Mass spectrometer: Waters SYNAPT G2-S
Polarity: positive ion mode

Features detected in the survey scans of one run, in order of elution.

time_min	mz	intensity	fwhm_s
19.79	269.9086	3.6e2	40
19.79	461.7688	2.4e2	42
19.79	362.8738	1.6e2	54
19.79	302.8863	1.4e2	26
19.85	292.9025	5.6e2	34
19.85	389.8088	5.0e2	26
19.85	309.9341	3.5e2	26
19.85	350.8258	2.7e2	30
19.85	441.2947	2.6e2	26
19.85	304.8929	2.2e2	45
19.85	302.8538	1.6e2	14
19.85	560.7665	1.4e2	26
19.91	424.8948	3.2e2	195
19.91	301.8413	3.1e2	37
19.91	331.8486	2.8e2	45
19.91	263.8704	2.6e2	30
19.91	269.8720	2.5e2	32
19.91	486.7564	2.0e2	32
19.91	325.8310	1.8e2	34
19.91	468.8190	1.2e2	34
19.97	302.0791	5.5e2	33
19.97	469.7890	5.0e2	60
19.97	318.8628	3.8e2	14
19.97	354.8690	3.6e2	67
19.97	375.8556	2.7e2	89
19.97	314.8440	2.3e2	76
19.97	408.8204	1.9e2	18
19.97	366.1114	1.7e2	30
19.97	284.8784	1.6e2	32
20.02	428.0345	5.2e2	144
20.02	613.1529	1.8e2	18
20.02	377.8468	1.4e2	37
20.02	234.9037	1.2e2	26
20.09	469.7974	2.9e2	49
20.09	479.7438	2.5e2	105
20.09	457.7662	2.5e2	23
20.09	424.7937	2.4e2	57
20.09	397.7922	2.2e2	23
20.09	379.7902	2.1e2	49
20.09	475.7699	1.5e2	37
